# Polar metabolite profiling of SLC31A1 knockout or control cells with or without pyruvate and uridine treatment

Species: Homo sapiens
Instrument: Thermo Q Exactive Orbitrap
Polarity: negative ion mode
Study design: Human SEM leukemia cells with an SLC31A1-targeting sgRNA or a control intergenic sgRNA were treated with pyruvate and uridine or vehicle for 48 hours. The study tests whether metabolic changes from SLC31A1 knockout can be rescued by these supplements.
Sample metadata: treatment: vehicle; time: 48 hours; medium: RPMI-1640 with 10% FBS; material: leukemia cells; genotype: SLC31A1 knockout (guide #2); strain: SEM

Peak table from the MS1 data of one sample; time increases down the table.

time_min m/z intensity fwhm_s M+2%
7.78 189.004 3.0e5 36 -
7.78 124.988 2.5e5 28 -
7.78 266.999 1.9e5 12 -
7.78 267.072 1.8e5 16 -
7.78 353.037 1.6e5 12 -
7.78 231.032 1.5e5 5 -
7.78 273.061 1.3e5 8 -
7.78 201.982 1.2e5 6 -
7.78 413.095 1.1e5 12 -
7.78 323.079 9.5e4 3 -
7.78 391.052 9.0e4 6 -
7.78 241.218 7.8e4 4 -
7.78 397.009 7.5e4 15 -
7.78 370.064 7.4e4 7 -
7.80 366.073 8.3e5 6 -
7.80 290.057 2.5e5 9 -
7.81 291.053 1.1e6 9 -
7.81 353.054 3.4e5 12 -
7.81 162.967 2.7e5 12 -
7.81 163.014 2.7e5 6 -
7.81 220.984 1.9e5 13 -
7.81 247.063 1.8e5 10 -
7.81 350.043 1.8e5 12 -
7.81 127.021 1.4e5 7 -
7.81 222.981 8.3e4 10 -
7.81 535.055 8.2e4 10 -
7.81 558.999 7.5e4 9 -
7.83 515.035 3.5e5 7 -
7.83 277.145 8.1e4 6 -
7.83 71.014 7.7e5 7 -
7.83 162.970 7.4e5 15 -
7.83 167.021 2.9e5 10 -
7.83 377.035 1.3e5 18 -
7.83 211.025 1.1e5 6 -
7.83 394.009 1.0e5 15 -
7.83 352.057 7.7e4 15 -
7.83 229.997 7.5e4 12 -
7.86 185.009 1.2e6 15 -
7.86 219.051 1.1e6 18 -
7.86 211.001 8.7e5 10 -
7.86 155.000 8.2e5 16 -
7.86 201.052 7.7e5 13 -
7.86 103.000 5.5e5 12 -
7.86 105.008 5.0e5 13 -
7.86 354.069 2.7e5 13 -
7.86 293.069 2.1e5 6 -
7.86 315.034 1.3e5 18 -
7.86 375.034 1.2e5 6 -
7.86 395.045 1.1e5 10 -
7.86 540.069 1.0e5 4 -
7.86 246.061 8.7e4 3 -
7.86 593.960 8.3e4 4 -
7.88 299.062 1.4e6 9 -
7.88 329.073 1.3e6 9 -
7.88 263.058 1.1e6 9 -
7.88 228.994 9.2e5 28 -
7.88 249.043 4.3e5 10 -
7.88 338.078 4.1e5 9 -
7.88 418.996 3.7e5 9 -
7.88 212.057 3.1e5 9 -
7.88 103.031 2.8e5 12 -
7.88 371.030 2.7e5 6 -
7.88 342.021 2.3e5 7 -
7.88 441.090 1.9e5 21 -
7.88 365.014 1.8e5 13 -
7.88 359.084 1.3e5 9 -
7.88 379.069 1.3e5 4 -
7.88 405.086 1.2e5 4 -
7.88 362.083 1.1e5 4 -
7.88 449.007 1.1e5 9 -
7.88 247.027 1.0e5 9 -
7.88 352.016 9.4e4 4 -
7.88 238.979 9.4e4 4 -
7.88 262.018 9.3e4 4 -
7.88 323.025 9.1e4 4 -
7.91 339.075 1.4e6 12 -
7.91 316.991 1.0e6 12 -
7.91 189.041 4.0e5 9 -
7.91 229.977 4.0e5 16 -
7.91 369.086 2.6e5 10 -
7.91 291.072 2.4e5 9 -
7.91 351.057 1.9e5 9 -
7.91 230.067 1.9e5 12 -
7.91 287.041 1.4e5 7 -
7.91 301.068 1.3e5 4 -
7.91 331.088 1.2e5 4 -
7.91 289.029 1.2e5 3 -
7.93 341.019 1.5e6 9 -
7.93 321.046 9.1e5 13 -
7.93 197.808 7.1e5 9 -
7.93 323.009 5.2e5 6 -
7.93 459.045 4.7e5 6 -
7.93 487.040 4.3e5 9 -
7.93 295.013 4.0e5 5 -
7.93 213.982 3.7e5 54 -
7.93 343.035 2.8e5 6 -
7.93 228.000 2.4e5 18 -
7.93 353.037 1.7e5 4 -
7.93 431.051 1.6e5 6 -
7.93 225.041 1.5e5 4 -
7.93 433.062 1.1e5 7 -
7.93 244.023 1.0e5 4 -
7.95 317.994 1.1e5 10 -
7.96 271.067 1.4e6 6 -
7.96 152.996 3.7e5 12 -
7.96 340.078 3.0e5 10 -
7.96 199.805 2.8e5 7 -
7.96 237.062 2.3e5 7 -
7.96 229.997 1.8e5 4 -
7.96 357.068 1.8e5 9 -
7.96 379.979 1.6e5 4 -
7.96 326.073 1.3e5 4 -
7.96 325.998 1.3e5 4 -
7.96 382.983 1.1e5 4 -
7.97 391.001 2.2e5 7 -
7.97 314.026 1.2e5 9 -
7.98 133.014 4.5e5 36 -
7.98 183.007 3.7e5 7 -
7.98 322.994 2.0e5 4 -
7.98 339.058 1.8e5 3 -
7.98 366.970 1.6e5 7 -
7.98 460.047 1.4e5 3 -
7.98 403.556 1.3e5 9 -
7.98 237.124 1.2e5 4 -
8.00 311.062 1.3e6 9 -
8.00 135.039 6.2e5 6 -
8.00 343.052 3.4e5 7 -
8.00 228.010 2.9e5 26 -
8.00 234.062 2.9e5 7 -
8.00 273.073 2.3e5 13 -
8.00 193.008 2.1e5 6 -
8.00 315.057 1.9e5 6 -
8.00 470.033 1.4e5 4 -
8.00 381.080 1.2e5 10 -
8.00 393.068 1.2e5 4 -
8.00 391.065 1.2e5 7 -
8.03 145.006 1.4e6 12 -
8.03 226.013 8.7e5 16 -
8.03 210.983 5.8e5 22 -
8.03 196.986 3.5e5 7 -
8.03 348.057 2.0e5 18 -
8.03 371.047 1.8e5 12 -
8.03 276.987 1.5e5 4 -
8.03 403.063 1.4e5 15 -
8.05 364.058 2.6e5 14 -
8.05 441.034 9.9e4 7 -
8.05 437.074 9.8e4 19 -
8.05 249.025 1.4e6 50 -
8.05 118.051 1.2e6 21 -
8.05 391.033 1.2e6 9 -
8.05 154.015 1.0e6 119 -
8.05 214.997 9.5e5 10 -
8.05 362.041 6.6e5 15 -
8.05 149.046 6.0e5 13 -
8.05 222.992 2.9e5 4 -
8.05 469.030 2.9e5 4 -
8.05 218.031 2.8e5 9 -
8.05 230.067 2.3e5 4 -
8.05 325.078 2.1e5 4 -
8.05 349.059 2.1e5 4 -
8.05 351.094 2.0e5 13 -
8.05 379.033 1.6e5 14 -
8.05 352.097 1.4e5 3 -
8.05 390.077 1.2e5 4 -
8.07 383.047 1.5e6 9 -
8.08 365.054 1.2e6 10 -
8.08 85.030 8.1e5 30 -
8.08 86.001 4.2e5 9 -
8.08 395.064 3.8e5 6 -
8.08 124.988 3.6e5 7 -
8.08 390.036 3.6e5 7 -
8.08 302.052 2.3e5 4 -
8.08 586.992 2.0e5 6 -
8.08 469.084 1.8e5 4 -
8.08 495.081 1.5e5 6 -
8.08 241.036 1.5e5 4 -
8.08 344.030 1.5e5 7 -
8.08 297.023 1.3e5 4 -
8.08 421.079 1.2e5 6 -
8.08 298.026 1.2e5 4 -
8.10 140.983 9.0e5 9 -
8.10 72.993 3.6e5 19 -
8.10 390.049 2.2e5 7 -
8.10 319.032 2.2e5 4 -
8.10 384.051 2.0e5 9 -
8.10 382.966 1.9e5 4 -
8.10 375.999 1.5e5 21 -
8.10 324.047 1.4e5 4 -
8.10 341.073 1.2e5 4 -
8.12 345.028 3.8e5 12 -
8.13 135.024 9.7e5 4 -
8.13 317.033 8.9e5 13 -
8.13 336.059 8.0e5 15 -
8.13 334.059 3.8e5 10 -
8.13 206.031 3.7e5 36 -
8.13 285.025 3.5e5 21 -
8.13 305.016 2.9e5 4 -
8.13 299.022 2.6e5 12 -
8.13 358.040 2.2e5 10 -
8.13 189.041 2.1e5 25 -
8.13 222.992 2.1e5 4 -
8.13 275.013 2.0e5 7 -
8.13 407.064 1.8e5 3 -
8.13 374.081 1.7e5 16 -
8.13 333.063 1.5e5 6 -
8.13 333.027 1.5e5 4 -
8.13 378.998 1.4e5 4 -
8.13 437.105 1.4e5 6 -
8.13 319.079 1.4e5 3 -
8.13 323.009 1.3e5 4 -
8.13 369.012 1.2e5 6 -
8.13 506.981 1.2e5 12 -
8.13 243.062 1.1e5 3 -
8.13 263.089 1.0e5 4 -
8.13 290.069 9.5e4 4 -
8.15 323.080 2.1e5 9 -
8.15 160.025 1.3e6 16 -
8.15 235.046 7.4e5 14 -
8.15 288.041 5.7e5 10 -
8.15 323.043 4.1e5 15 -
8.15 279.072 2.9e5 13 -
8.15 321.083 2.5e5 10 -
8.15 379.069 1.6e5 10 -
8.15 247.995 1.4e5 4 -
8.15 223.046 1.4e5 4 -
8.15 258.985 1.4e5 6 -
8.15 664.120 1.2e5 10 -
8.15 433.061 1.1e5 7 -
8.15 387.057 1.1e5 4 -
8.18 373.079 9.1e5 21 -
8.18 145.003 4.8e5 12 -
8.18 148.994 3.9e5 36 -
8.18 174.013 2.6e5 24 -
8.18 362.054 2.4e5 9 -
8.18 187.025 1.7e5 14 -
8.18 339.046 1.6e5 5 -
8.18 159.030 1.5e5 6 -
8.18 305.033 1.4e5 7 -
8.18 250.029 1.3e5 4 -
8.18 318.065 1.3e5 7 -
8.18 309.083 1.1e5 12 -
8.18 242.176 1.1e5 4 -
8.18 281.471 9.8e4 3 -
8.18 230.987 9.0e4 4 -
8.20 351.038 3.0e5 16 -
8.20 320.965 7.6e4 10 -
8.20 305.052 1.0e6 15 -
8.20 112.988 6.1e5 30 -
8.20 249.062 5.3e5 18 -
8.20 145.033 4.1e5 6 -
8.20 145.028 3.0e5 6 -
8.20 172.025 2.9e5 22 -
8.20 363.094 2.6e5 21 -
8.20 331.029 2.3e5 21 -
8.20 141.980 2.3e5 10 -
8.20 233.030 2.2e5 7 -
8.20 381.049 2.2e5 6 -
8.20 116.035 2.1e5 34 -
8.20 192.040 2.0e5 10 -
8.20 316.037 1.9e5 21 -
8.20 134.046 1.9e5 6 -
8.20 144.964 1.8e5 6 -
8.20 365.073 1.4e5 4 -
8.20 325.042 1.3e5 4 -
8.20 322.048 1.1e5 31 -
8.20 546.958 1.1e5 10 -
8.20 239.004 1.1e5 4 -
8.20 466.088 1.0e5 6 -
8.20 229.987 9.1e4 4 -
8.20 461.074 8.2e4 3 -
8.20 475.068 8.1e4 6 -
8.20 409.044 7.9e4 12 -
8.20 350.080 7.6e4 4 -
8.20 368.073 7.2e4 4 -
8.22 253.057 3.0e5 20 -
8.23 201.041 6.5e5 20 -
8.23 144.998 4.3e5 6 -
8.23 178.992 3.5e5 36 -
8.23 163.032 3.2e5 14 -
8.23 135.056 2.0e5 15 -
8.23 291.053 1.3e5 11 -
8.23 367.089 1.2e5 17 -
8.23 489.088 1.0e5 5 -
8.23 287.054 9.9e4 5 -
8.23 350.041 9.3e4 7 -
8.23 330.062 8.9e4 5 -
8.23 361.059 8.7e4 5 -
8.23 363.075 8.4e4 5 -
8.23 334.089 7.4e4 5 -
8.25 151.004 1.3e6 17 -
8.25 163.031 2.2e5 11 -
8.25 114.020 2.1e5 17 -
8.25 366.972 1.0e5 9 -
8.25 106.023 8.8e4 6 -
8.25 303.050 7.8e4 8 -
8.25 227.202 7.7e4 5 -
8.25 594.104 7.5e4 5 -
8.25 233.056 7.2e4 5 -
8.28 163.017 3.2e5 8 -
8.28 179.020 2.9e5 14 -
8.28 292.068 2.7e5 9 -
8.28 267.072 2.2e5 9 -
8.28 349.040 1.7e5 9 -
8.28 90.028 1.6e5 11 -
8.28 237.125 1.3e5 8 -
8.28 563.950 1.2e5 25 -
8.28 182.995 1.1e5 6 -
8.28 433.081 9.0e4 8 -
8.28 495.080 8.0e4 15 -
8.28 318.036 7.6e4 5 -
8.28 246.062 7.5e4 5 -
8.30 122.025 4.2e5 33 -
8.30 125.024 3.9e5 9 -
8.30 123.009 3.7e5 30 -
8.30 120.999 2.1e5 31 -
8.30 200.998 1.9e5 31 -
8.30 275.014 1.8e5 5 -
8.30 163.081 1.4e5 11 -
8.30 215.033 1.4e5 11 -
8.30 467.084 1.2e5 18 -
8.30 361.041 1.1e5 9 -
8.30 139.040 8.4e4 6 -
8.33 257.982 8.9e5 20 -
8.33 100.040 3.8e5 36 -
8.33 166.999 3.0e5 14 -
8.33 133.014 2.7e5 33 -
8.33 166.015 2.3e5 28 -
8.33 351.075 1.4e5 21 -
8.33 96.977 1.4e5 13 -
8.33 371.063 1.2e5 6 -
8.33 229.987 1.2e5 5 -
8.33 369.014 9.7e4 9 -
8.33 382.965 9.3e4 8 -
8.33 241.036 8.8e4 9 -
8.33 403.557 8.7e4 5 -
8.33 325.067 8.1e4 6 -
8.33 459.100 7.9e4 5 -
8.33 269.031 7.7e4 19 -
8.33 244.986 7.3e4 5 -
8.35 144.968 6.7e5 16 -
8.35 134.989 3.5e5 13 -
8.35 165.020 3.2e5 24 -
8.35 201.052 3.1e5 15 -
8.35 264.073 2.5e5 18 -
8.35 118.030 1.7e5 22 -
8.35 219.176 1.6e5 18 -
8.35 280.983 8.8e4 5 -
8.35 332.032 7.6e4 6 -
8.38 371.020 1.1e6 16 -
8.38 112.988 6.5e5 11 -
8.38 155.035 2.8e5 21 -
8.38 135.071 2.8e5 13 -
8.38 223.046 2.5e5 6 -
8.38 153.031 2.4e5 27 -
8.38 163.018 2.4e5 8 -
8.38 279.059 2.3e5 9 -
8.38 144.031 1.5e5 8 -
8.38 162.971 1.4e5 9 -
8.38 166.054 1.2e5 8 -
8.38 292.087 1.1e5 6 -
8.38 375.076 1.0e5 14 -
8.38 252.034 9.9e4 5 -
8.38 515.089 9.4e4 25 -
8.38 277.944 8.9e4 3 -
8.38 412.101 7.9e4 5 -
8.38 229.959 7.7e4 9 -
8.38 280.030 7.5e4 18 -
8.40 237.062 8.6e5 27 -
8.40 145.009 1.3e6 15 -
8.40 155.001 1.1e6 40 -
8.40 145.032 2.0e5 8 -
8.40 143.035 1.7e5 24 -
8.40 175.044 1.3e5 8 -
8.40 368.090 1.3e5 12 -
8.40 321.028 1.3e5 5 -
8.40 263.089 1.2e5 9 -
8.40 401.058 1.2e5 6 -
8.40 200.020 9.8e4 6 -
8.40 293.069 9.5e4 13 -
8.40 251.077 9.0e4 5 -
8.40 242.176 9.0e4 10 -
8.40 284.042 8.8e4 5 -
8.40 380.065 8.6e4 8 -
8.40 225.041 8.5e4 3 -
8.40 299.041 7.8e4 8 -
8.42 336.063 1.2e6 19 -
8.43 231.062 4.2e5 10 -
8.43 233.067 2.6e5 7 -
8.43 212.003 2.3e5 12 -
8.43 593.101 1.6e5 13 -
8.43 372.023 1.5e5 16 -
8.43 115.040 1.4e5 13 -
8.43 364.069 1.3e5 13 -
8.43 150.002 1.1e5 6 -
8.43 294.055 8.0e4 4 -
8.45 203.020 1.5e6 12 -
8.45 168.013 1.4e6 12 -
8.45 193.036 3.3e5 18 -
8.45 349.078 2.1e5 21 -
8.45 137.025 1.9e5 25 -
